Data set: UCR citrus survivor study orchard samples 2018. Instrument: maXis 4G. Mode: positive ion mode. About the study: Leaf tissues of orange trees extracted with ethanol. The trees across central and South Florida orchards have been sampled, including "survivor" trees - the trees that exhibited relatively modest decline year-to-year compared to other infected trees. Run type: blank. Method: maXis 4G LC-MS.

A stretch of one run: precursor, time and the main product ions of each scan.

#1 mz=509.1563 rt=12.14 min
123.0425(7)
147.0422(7)
150.0627(8)
181.1661(7)
189.0865(9)
190.9046(8)
207.0983(15)
209.0821(14)
223.0978(14)
237.1088(10)
251.0726(68)
253.0818(8)
253.1366(9)
255.2244(17)
256.2265(8)
256.2662(42)
265.0818(65)
267.0757(8)
269.0747(15)
270.0783(8)
274.8080(8)
279.1188(8)
281.0797(100)
281.1749(11)
282.0802(27)
283.1177(15)
283.2621(23)
284.2662(17)
299.0869(50)
311.3020(8)
388.2223(13)
448.9533(10)
483.8376(11)
507.1785(13)
507.2502(9)
507.3406(24)

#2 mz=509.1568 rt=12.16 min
80.9473(24)
85.0281(14)
149.0545(13)
154.0463(15)
158.0290(14)
170.9167(15)
181.0823(34)
220.1040(15)
223.0935(22)
223.1744(17)
236.7677(15)
243.1147(18)
249.1013(15)
251.0690(80)
252.0659(21)
256.2634(58)
261.1443(19)
265.0854(62)
265.1208(13)
266.0843(15)
269.1335(15)
281.0781(100)
282.0779(42)
283.2646(69)
284.2375(17)
284.2662(20)
299.0959(31)
330.8028(15)
351.1855(17)
384.0723(15)
407.2075(13)
425.1801(13)
478.7956(14)
507.1817(23)
507.2600(36)
507.2907(39)

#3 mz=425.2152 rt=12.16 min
80.9490(31)
84.9600(14)
95.0866(12)
123.0225(14)
123.0541(13)
137.0561(12)
163.0795(22)
177.0944(14)
180.0355(12)
181.0806(22)
191.1021(12)
193.0803(12)
205.0546(13)
207.0957(15)
221.1179(14)
223.0959(13)
230.0246(13)
237.0730(12)
237.1204(18)
243.0787(14)
255.1188(21)
259.0082(16)
266.1483(13)
277.2208(23)
284.1094(13)
291.1578(14)
292.7896(13)
311.1442(21)
319.3043(14)
324.1454(14)
365.0959(24)
381.1349(13)
404.3887(14)
423.1901(51)
423.2426(46)
425.2198(100)

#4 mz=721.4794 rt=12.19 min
81.0687(8)
91.0546(6)
93.0687(4)
121.1041(9)
135.1190(5)
148.9980(23)
153.1285(4)
155.0049(4)
161.1293(5)
169.9664(4)
174.1393(4)
183.0433(17)
201.0528(4)
225.1183(5)
263.2445(5)
335.1820(4)
337.2718(9)
343.1750(4)
381.1841(4)
394.2219(4)
544.4551(4)
547.5355(5)
578.5178(4)
595.4609(7)
596.4710(5)
597.4870(100)
598.4914(29)
599.4989(21)
600.4682(4)
600.5234(6)
637.2562(4)
685.4310(9)
718.3104(4)
719.3540(4)
719.4890(5)
721.4846(70)

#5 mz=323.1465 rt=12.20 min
81.0720(16)
112.1184(15)
123.0445(27)
128.0774(19)
139.0744(12)
141.0717(13)
145.0625(16)
149.1373(19)
177.9932(14)
190.9018(12)
191.0260(22)
201.0568(24)
217.0475(17)
235.1283(14)
238.8802(14)
239.0709(36)
240.0835(14)
243.0643(15)
254.0580(14)
255.0618(18)
263.1204(14)
267.1364(15)
271.1002(38)
273.1208(21)
277.9109(18)
279.9037(20)
281.0818(100)
282.0876(28)
283.0824(20)
285.1255(30)
297.1124(36)
300.0949(14)
311.1297(25)
321.1402(36)
321.2003(14)
323.1440(55)

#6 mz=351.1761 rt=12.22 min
90.0631(10)
90.9767(9)
109.0993(10)
123.0601(11)
133.1066(14)
151.0748(11)
165.0540(12)
181.0823(27)
192.0778(14)
193.0780(11)
195.1005(10)
214.0485(4)
217.0454(14)
222.1138(12)
223.0764(11)
237.1075(7)
265.1344(7)
275.1248(8)
280.1646(4)
287.0072(8)
291.1213(7)
291.1542(14)
291.2236(5)
293.1458(8)
296.1560(10)
313.8636(7)
333.1725(8)
337.0654(11)
349.1404(100)
349.1935(26)

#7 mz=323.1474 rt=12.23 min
137.0648(12)
149.1378(17)
153.0698(13)
175.1440(11)
185.0601(12)
189.1271(13)
191.0252(12)
197.0862(16)
201.0529(12)
209.0830(12)
211.0718(12)
213.0551(17)
223.0895(12)
227.0299(11)
233.9038(23)
238.1151(14)
238.8849(19)
239.0678(14)
239.8817(14)
243.8817(11)
253.0906(36)
255.0626(30)
259.0647(14)
259.0995(20)
267.1190(12)
269.1148(13)
271.1001(41)
281.0802(80)
282.0765(34)
284.3105(13)
287.0478(11)
294.0767(17)
299.0942(31)
311.1347(26)
321.2111(20)
323.1503(100)

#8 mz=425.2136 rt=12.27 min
118.0689(37)
120.0608(67)
123.0767(53)
138.0616(47)
165.0907(44)
179.0659(68)
182.9746(38)
184.8872(44)
209.0788(76)
219.1740(45)
221.1069(74)
223.0957(82)
229.0842(73)
234.1121(42)
235.1354(81)
237.1105(54)
238.1180(64)
239.2357(50)
242.2570(41)
243.0568(76)
251.1268(77)
264.9958(45)
267.1202(42)
277.1455(44)
309.1279(38)
320.0348(49)
326.1288(46)
349.1615(40)
363.0172(44)
365.7065(41)
379.1587(41)
380.9909(45)
389.1963(46)
404.9769(47)
423.1963(100)
423.2444(76)

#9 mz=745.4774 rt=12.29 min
80.9469(10)
97.0648(11)
111.1176(20)
137.0956(13)
147.1155(13)
148.9978(75)
227.0675(11)
247.1219(12)
255.1308(12)
271.1048(11)
280.2627(12)
283.1260(11)
293.1396(12)
295.9975(11)
298.1389(11)
308.2917(12)
309.2973(17)
310.8128(11)
311.1534(16)
312.9145(13)
335.1553(12)
338.2772(13)
345.1353(11)
467.2386(21)
482.7291(14)
597.4926(22)
598.5024(18)
599.5011(25)
600.4990(11)
617.4780(13)
619.4684(15)
623.5061(13)
742.4761(10)
743.3918(15)
743.4626(31)
745.4733(100)

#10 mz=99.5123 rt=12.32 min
83.9951(6)
84.9462(3)
87.8973(10)
88.0042(17)
97.0095(100)
98.0070(16)

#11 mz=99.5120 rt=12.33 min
78.9981(37)
88.0041(90)
92.9998(15)
93.0571(10)
97.0082(100)
97.9553(8)

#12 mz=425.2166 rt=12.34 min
82.9450(24)
116.9690(13)
121.1022(17)
123.0423(26)
151.0696(12)
161.9674(11)
162.9030(17)
172.1007(22)
174.9811(13)
175.1467(14)
179.0640(14)
180.0723(13)
193.0797(11)
193.1133(12)
195.0916(11)
196.8567(13)
201.0913(11)
207.1006(11)
223.0948(37)
227.0943(18)
237.1150(21)
243.1080(14)
277.2570(13)
286.1705(15)
307.1612(14)
327.1236(12)
335.2214(13)
336.2061(11)
349.1684(13)
350.1701(19)
353.2053(19)
354.3341(12)
422.9994(13)
423.2013(97)
423.2290(54)
425.2180(100)

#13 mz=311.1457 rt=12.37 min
80.0222(17)
82.9448(12)
123.0401(24)
131.0805(13)
137.0580(22)
149.1348(12)
155.0537(14)
155.0868(21)
164.0918(23)
175.0376(11)
179.0686(11)
181.0856(25)
195.0952(17)
195.1252(15)
207.0995(14)
211.0006(12)
215.0331(20)
223.1275(19)
230.0332(16)
238.1178(14)
243.0636(17)
243.1104(35)
248.1538(23)
249.1069(24)
253.1081(12)
257.0811(23)
258.0884(11)
267.0997(15)
269.0823(26)
277.8773(14)
286.0171(16)
287.1188(14)
297.7178(14)
301.0497(14)
309.1306(51)
311.1419(100)

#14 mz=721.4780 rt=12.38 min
79.0551(12)
81.0709(9)
121.0999(11)
123.0404(10)
135.0775(9)
148.9962(34)
151.1435(11)
161.1350(17)
176.1490(9)
184.8868(17)
235.1243(9)
240.2522(9)
249.0664(10)
253.1026(14)
279.2319(9)
288.8240(9)
299.1987(12)
307.2809(9)
339.1410(11)
391.1844(11)
391.2988(9)
405.1620(9)
465.2339(11)
503.1284(9)
503.2047(9)
533.3799(10)
541.4770(11)
573.4662(9)
595.4734(11)
597.4788(50)
599.5096(32)
600.5229(18)
685.4199(11)
718.5735(13)
719.4791(19)
721.4749(100)

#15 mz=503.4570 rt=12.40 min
80.0245(9)
97.0634(15)
116.0717(10)
123.0426(11)
125.0211(12)
135.1204(10)
155.1068(10)
161.0018(10)
165.0552(9)
174.0269(10)
201.1243(12)
209.0796(9)
216.9253(10)
223.0949(14)
227.0638(9)
249.0396(10)
259.0943(50)
259.1270(10)
260.0459(10)
260.1051(9)
265.0891(10)
295.1635(9)
317.1734(12)
321.0479(10)
355.2155(12)
357.1447(9)
361.9444(9)
369.1405(10)
375.3395(10)
409.1126(9)
447.2629(14)
447.3476(10)
500.4034(9)
501.2216(12)
501.2671(33)
503.4549(100)

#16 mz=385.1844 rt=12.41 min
80.0160(15)
80.9479(13)
121.1072(15)
123.0393(35)
125.0587(15)
128.0482(13)
137.0578(17)
151.0702(16)
155.1477(22)
189.0035(14)
193.0926(14)
195.0590(19)
195.0996(15)
197.0756(20)
211.0941(22)
237.1185(22)
239.0654(15)
243.1725(16)
251.1247(15)
252.1415(17)
255.0887(20)
255.1204(52)
295.1424(15)
311.1761(22)
315.1479(33)
317.1245(13)
319.1832(13)
340.7852(13)
343.2665(14)
345.2436(21)
347.1175(15)
353.1199(13)
383.1676(61)
383.2111(39)
383.2487(30)
385.1835(100)

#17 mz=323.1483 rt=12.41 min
82.9467(14)
127.0957(10)
129.9893(10)
163.1452(14)
165.0651(11)
175.1102(17)
181.0629(12)
197.0979(13)
201.0487(11)
202.8683(12)
207.9662(11)
209.0797(13)
212.0848(10)
213.0547(12)
217.0495(26)
227.0750(11)
227.2070(11)
233.8985(10)
234.1004(11)
237.1427(10)
239.0743(29)
241.0542(13)
243.1047(12)
251.1184(14)
255.0637(17)
261.1824(10)
261.8990(14)
271.0996(17)
275.0525(11)
277.9112(16)
281.0801(82)
303.0849(12)
321.1413(12)
321.1716(21)
321.2022(14)
323.1460(100)

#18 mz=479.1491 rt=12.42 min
75.0433(12)
97.1024(13)
110.1042(11)
115.0746(11)
121.0622(11)
123.0787(11)
137.0550(12)
139.0795(12)
179.0654(19)
180.0757(16)
185.0503(11)
189.0819(11)
193.0848(12)
199.1866(12)
207.1142(12)
235.1295(13)
249.1143(19)
251.0683(100)
252.0727(51)
253.1062(12)
270.0847(23)
282.2770(24)
283.2817(21)
295.1234(11)
309.1706(15)
310.3138(20)
319.1382(15)
339.1180(12)
353.2015(11)
381.1262(13)
416.2122(12)
421.8359(12)
476.4053(12)
477.2364(13)
477.3417(19)
477.4262(17)

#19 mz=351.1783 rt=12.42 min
137.0277(11)
138.0645(10)
152.0764(11)
175.0392(15)
175.0690(12)
179.1120(14)
181.0561(19)
181.0841(17)
185.0557(10)
193.0855(13)
203.1259(11)
207.1074(13)
212.0457(19)
230.1404(11)
235.1288(10)
237.1113(22)
249.1137(10)
251.1305(13)
252.1268(10)
279.0705(13)
283.0940(13)
289.1512(8)
291.1553(26)
291.2935(10)
293.1342(10)
294.1493(11)
295.1090(16)
304.2010(10)
309.0670(14)
313.1451(9)
315.2014(11)
349.0240(9)
349.1416(100)
349.2036(32)
349.2385(14)
349.2580(16)

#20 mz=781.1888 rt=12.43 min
115.9665(3)
120.9642(3)
123.0412(4)
127.0186(3)
133.9827(4)
170.9940(3)
175.0302(3)
175.1168(3)
179.1115(3)
186.9036(3)
194.9944(3)
209.0767(6)
223.0785(3)
253.0901(3)
265.8293(3)
267.1206(3)
275.1596(3)
295.9319(3)
300.0565(4)
301.0659(3)
316.6995(4)
335.2089(3)
371.1093(6)
373.1054(3)
381.1848(3)
428.9344(3)
441.1546(3)
452.2587(3)
457.2167(3)
460.2221(3)
501.1844(3)
529.4978(3)
625.7153(3)
694.0019(5)
777.6105(4)
781.1889(100)

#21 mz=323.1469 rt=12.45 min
81.0687(12)
90.1264(7)
106.0767(12)
124.0466(7)
131.0493(7)
145.0261(7)
147.0481(6)
155.0867(12)
157.0609(11)
164.0752(7)
166.0619(6)
187.0446(7)
191.0334(7)
192.8736(7)
193.0864(10)
205.0464(6)
210.8886(18)
221.1171(7)
223.0796(6)
233.1179(7)
239.0695(15)
241.0480(9)
242.0918(7)
243.8777(7)
253.0883(12)
255.0680(16)
261.8943(12)
264.1412(7)
271.0972(13)
281.0808(75)
282.0844(9)
296.1377(6)
299.1021(7)
321.1321(26)
321.1658(11)
323.1461(100)

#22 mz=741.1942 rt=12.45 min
137.0625(8)
147.0661(16)
148.9942(9)
149.0454(21)
167.0541(7)
225.0399(9)
239.0961(11)
265.0211(8)
268.9787(7)
281.0540(15)
282.0508(8)
283.0327(10)
284.0582(9)
299.0254(10)
299.0614(100)
300.0655(20)
301.0650(12)
304.2692(8)
326.9617(9)
327.9698(7)
341.0186(10)
344.9759(13)
355.0738(14)
356.0946(8)
357.0685(7)
359.0337(18)
360.0332(7)
415.0401(13)
417.0349(10)
429.0607(7)
429.0938(16)
430.0899(10)
503.1109(35)
504.1075(8)
505.1147(7)
739.5241(8)

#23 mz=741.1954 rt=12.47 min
147.0657(26)
149.0443(60)
167.0568(31)
168.0588(10)
207.0308(16)
208.0307(10)
221.0874(14)
225.0419(32)
239.0941(40)
242.1038(9)
248.9854(10)
267.0065(11)
281.0517(38)
283.0363(20)
285.0134(12)
299.0617(100)
300.0648(43)
301.0630(38)
306.2792(15)
308.2920(12)
324.9862(12)
326.9649(20)
341.0241(10)
344.9759(10)
355.0685(35)
359.0328(52)
371.1038(10)
415.0335(17)
416.0330(11)
417.0374(12)
429.0820(48)
489.0535(10)
503.1067(43)
504.1016(25)
505.1018(17)
506.1023(10)

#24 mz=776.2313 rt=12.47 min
147.0659(18)
149.0466(26)
167.0570(26)
191.0010(19)
207.0290(20)
209.0146(15)
223.0653(41)
224.0635(17)
225.0417(47)
226.0402(28)
248.9837(21)
265.0154(15)
266.9953(19)
267.9971(21)
281.0516(50)
283.0327(13)
285.0087(48)
297.0802(17)
299.0606(93)
300.0637(47)
301.0581(16)
324.9824(22)
341.0240(17)
355.0670(83)
356.0726(24)
357.0674(24)
359.0362(30)
360.0292(17)
371.0999(100)
372.1042(26)
373.0959(34)
431.0855(17)
445.1242(48)
446.1232(30)
503.1121(25)
504.1017(16)

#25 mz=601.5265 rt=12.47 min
80.9529(8)
84.0141(7)
117.9619(8)
121.1587(7)
131.0673(7)
153.0458(9)
175.0046(11)
179.1029(7)
183.0960(9)
215.0974(9)
243.9497(9)
245.1107(8)
267.1030(8)
267.1190(9)
268.1272(9)
277.1407(10)
278.1086(7)
282.1461(10)
295.1164(8)
302.2009(7)
329.1608(19)
345.2429(72)
363.2471(9)
377.3072(8)
410.2276(10)
463.9793(8)
469.2426(10)
494.6920(8)
529.4112(9)
533.3257(8)
557.4956(8)
598.6065(9)
599.2790(15)
599.3541(16)
599.5012(10)
601.5238(100)

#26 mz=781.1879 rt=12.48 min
115.9635(1)
137.0554(2)
138.9792(1)
147.0706(1)
174.9857(1)
225.0461(4)
226.0386(1)
235.1336(1)
254.1155(1)
255.1177(1)
268.0018(1)
282.0444(2)
283.0486(1)
285.0104(2)
287.0160(2)
297.0839(2)
299.0588(4)
301.0581(1)
355.0730(1)
356.0704(1)
357.0726(1)
361.0359(1)
371.1029(4)
372.1021(2)
373.0943(3)
374.1079(1)
431.0773(2)
464.9934(1)
639.7919(1)
764.7178(1)
765.3331(1)
773.0922(1)
777.5883(2)
778.4186(1)
779.5345(1)
781.1882(100)

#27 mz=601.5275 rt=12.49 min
81.0373(8)
109.1054(8)
135.1160(5)
180.1436(6)
194.0803(6)
213.0280(6)
227.1326(7)
243.0903(6)
259.1204(6)
260.1284(5)
272.1174(5)
280.1402(7)
280.1907(7)
295.1473(7)
321.0927(5)
323.0543(6)
327.1744(6)
329.1800(8)
341.0962(9)
343.7856(6)
345.2392(18)
352.1804(6)
359.2126(5)
361.2361(6)
363.2569(5)
383.1729(5)
398.9726(6)
402.8985(7)
423.2358(6)
435.2711(5)
565.0677(5)
598.3582(6)
599.2476(6)
599.3240(10)
599.4574(5)
601.5267(100)

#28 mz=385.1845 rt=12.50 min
80.0235(20)
81.0323(11)
104.9972(15)
121.0645(19)
123.0417(24)
125.0256(19)
142.9676(12)
143.0681(12)
153.0544(13)
164.9805(12)
179.0648(16)
181.0831(25)
183.1047(11)
193.0838(11)
195.0316(11)
195.0987(17)
197.0869(10)
200.0461(10)
209.0792(15)
214.0540(12)
221.1167(11)
222.1165(11)
237.1137(32)
252.1344(11)
255.1237(69)
258.0811(12)
294.1390(11)
295.1525(13)
315.1501(16)
327.1439(12)
337.2065(11)
356.8234(12)
379.8123(12)
383.1156(11)
383.1706(75)
385.1846(100)

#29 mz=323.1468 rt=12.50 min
90.9784(7)
136.9749(7)
145.1037(7)
169.0392(10)
177.0925(10)
179.0717(10)
183.0804(13)
185.0603(7)
187.1153(8)
193.0854(10)
202.8497(9)
203.1856(8)
217.0474(7)
219.1760(8)
230.8669(11)
231.9319(8)
233.8993(10)
239.0703(15)
245.8786(7)
246.1202(8)
248.0746(8)
255.0771(10)
261.8856(9)
265.1031(11)
277.1916(7)
279.9066(7)
281.0811(100)
282.0799(9)
297.1145(17)
299.0934(25)
300.0925(11)
311.1370(13)
321.1309(27)
321.1632(12)
321.2078(18)
323.1491(62)

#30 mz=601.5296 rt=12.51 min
80.9480(11)
96.0525(8)
123.0828(12)
141.0931(9)
170.9964(8)
183.0660(11)
194.9981(9)
199.0038(9)
208.8885(8)
211.0335(10)
211.1011(9)
213.2109(8)
215.0057(9)
219.0957(11)
223.0998(12)
232.2031(10)
243.1753(9)
266.9972(8)
267.1313(8)
283.0912(11)
306.8894(9)
331.1657(14)
345.2387(30)
356.2424(10)
367.1109(11)
386.1905(9)
419.9910(8)
425.1769(9)
439.3341(11)
457.3819(9)
545.4551(10)
555.3156(9)
599.2952(12)
599.3426(16)
599.5247(12)
601.5313(100)

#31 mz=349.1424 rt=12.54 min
80.9498(12)
123.0383(9)
135.0444(13)
154.0639(8)
163.0842(10)
177.0758(10)
180.0705(8)
191.0707(8)
201.0502(8)
209.0800(8)
228.0791(8)
235.0899(8)
235.8994(7)
249.1508(7)
251.1280(9)
258.0911(13)
277.1782(6)
279.9269(10)
291.1254(12)
293.2050(7)
321.8429(10)
334.2013(9)
347.1917(27)
347.2542(11)
347.3417(10)
349.1453(100)

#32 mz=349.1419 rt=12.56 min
80.9472(6)
81.0687(7)
85.0657(10)
123.0859(7)
132.9868(6)
138.8492(3)
139.0377(6)
167.9802(4)
185.0556(8)
193.0769(4)
196.8615(5)
218.1375(2)
235.1300(7)
245.1827(8)
290.1454(4)
291.1157(7)
292.1609(7)
293.1373(9)
298.8811(5)
302.9786(8)
306.2558(8)
306.9072(6)
308.9689(6)
315.8841(8)
317.1424(4)
321.0193(2)
330.9744(7)
331.2411(4)
347.1368(6)
347.1709(10)
349.1446(100)

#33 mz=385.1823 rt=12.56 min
95.0480(7)
123.0408(22)
129.0487(10)
139.0321(8)
151.0778(11)
161.9675(8)
163.8054(8)
177.0882(8)
179.0681(8)
179.1064(12)
190.8971(8)
197.1196(9)
199.0967(10)
211.0985(15)
216.1127(10)
223.1066(9)
225.0727(8)
229.1332(8)
235.1286(12)
237.1171(7)
237.1488(14)
238.1186(9)
251.0794(9)
255.1238(20)
295.1509(8)
309.1708(16)
332.1283(9)
333.9788(8)
338.3454(8)
345.2420(30)
351.8182(7)
365.3347(7)
383.1682(12)
383.2024(10)
383.2649(8)
385.1852(100)

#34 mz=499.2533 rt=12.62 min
97.0636(13)
116.0693(22)
120.0908(13)
123.0387(28)
137.0269(14)
137.0577(33)
143.0813(16)
169.0902(17)
181.0809(16)
184.8839(14)
186.0456(16)
191.0123(18)
197.0751(19)
202.8557(13)
235.1012(20)
235.1339(30)
255.1201(30)
257.2235(16)
259.0938(13)
267.1155(14)
271.1103(23)
272.9756(15)
277.1373(16)
279.9896(21)
280.1207(17)
285.1047(13)
301.1311(15)
307.1527(13)
353.1655(16)
369.1887(19)
371.1070(19)
447.9448(13)
453.2807(14)
461.3640(13)
497.2358(25)
499.2509(100)

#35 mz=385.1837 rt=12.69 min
90.9731(26)
123.0423(54)
125.0199(21)
130.0964(25)
137.0593(60)
141.9842(28)
151.0727(23)
151.1553(23)
153.0520(26)
155.0720(26)
174.9724(25)
179.0686(29)
179.0972(23)
184.8874(23)
195.0693(23)
197.1114(31)
218.9161(28)
226.2512(27)
229.0897(32)
243.1794(22)
244.1114(24)
253.1001(60)
254.1076(27)
255.1186(22)
269.1345(28)
271.1152(35)
299.9729(28)
312.0110(26)
338.3492(38)
345.2411(100)
348.8844(27)
354.1458(26)
383.1714(77)
383.2362(24)
383.2673(34)
383.3536(29)

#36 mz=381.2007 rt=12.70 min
95.0477(4)
121.1000(4)
123.0420(13)
145.0439(4)
151.0738(4)
163.0958(5)
177.0873(6)
178.1078(4)
179.1032(4)
183.0678(6)
193.0795(4)
193.1216(5)
197.0878(5)
209.0752(8)
215.0332(4)
225.1013(4)
229.0448(4)
239.0650(6)
249.1885(4)
253.1005(4)
255.0746(4)
257.0823(14)
259.1036(4)
259.1331(4)
264.0678(4)
293.1544(9)
305.2130(4)
313.1449(100)
314.1382(8)
321.1622(5)
323.1455(4)
325.1505(4)
328.7974(5)
379.1714(20)
379.2148(5)
379.2442(7)

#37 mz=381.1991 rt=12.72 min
117.0875(4)
123.0416(15)
135.0804(4)
137.0587(10)
138.9075(5)
143.0793(5)
149.0621(5)
151.0766(8)
159.0407(5)
163.0719(4)
172.0446(5)
173.0098(5)
179.1129(5)
181.0818(4)
187.0342(7)
188.1437(5)
193.1245(4)
199.1071(5)
207.1050(7)
209.0853(5)
213.1054(7)
215.0753(5)
233.1318(5)
238.1179(5)
255.0969(9)
256.1067(5)
257.0867(11)
293.1632(5)
313.1451(100)
314.1513(11)
321.1292(10)
323.1418(5)
324.1181(6)
362.7208(6)
379.2055(16)
379.2527(12)

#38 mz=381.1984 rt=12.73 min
137.0573(6)
141.0951(6)
155.0995(7)
157.0848(7)
163.0702(7)
163.1102(9)
193.0827(14)
197.0767(10)
209.0790(20)
215.0347(10)
216.0751(7)
217.1125(6)
217.1393(7)
223.1052(9)
233.1547(8)
235.1356(6)
245.0786(8)
251.1332(7)
253.0985(11)
257.0787(17)
263.1303(7)
267.1251(11)
271.0947(19)
277.1424(8)
281.1310(8)
285.2386(8)
313.1444(100)
314.0563(7)
314.1516(21)
321.1655(13)
321.2077(7)
339.1553(11)
363.3159(7)
379.1238(6)
379.1723(48)
379.2103(18)

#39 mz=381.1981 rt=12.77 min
106.0804(7)
123.0474(9)
169.0486(9)
170.1081(7)
175.1094(8)
179.1026(7)
185.0622(7)
194.0835(10)
195.1031(9)
209.0852(8)
210.0868(13)
213.0629(8)
215.0331(9)
217.1179(7)
221.0620(7)
233.0883(8)
235.1317(8)
240.1251(7)
243.0602(7)
245.0779(10)
251.0671(8)
253.0751(8)
255.1080(9)
257.0787(10)
277.1717(7)
281.1638(8)
286.1635(7)
295.1543(12)
313.1423(100)
314.1485(36)
323.1471(11)
362.0699(8)
378.2297(8)
379.1792(12)
379.2914(8)
381.1970(39)

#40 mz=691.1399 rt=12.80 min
75.0447(13)
107.9682(21)
113.0621(12)
139.0683(15)
181.0862(12)
191.1377(12)
197.0793(12)
221.1141(14)
231.0603(14)
250.0851(12)
255.1195(13)
257.0285(14)
282.2785(22)
284.8195(15)
308.2303(12)
310.3244(15)
339.2153(13)
355.1724(12)
381.2964(19)
403.3275(13)
411.3059(17)
416.2025(16)
437.1544(14)
463.1753(12)
523.2100(15)
565.3201(15)
645.5397(13)
673.5390(13)
687.4042(15)
687.4439(22)
687.5931(23)
688.4324(12)
689.2928(12)
689.3665(17)
689.5528(15)
691.1394(100)
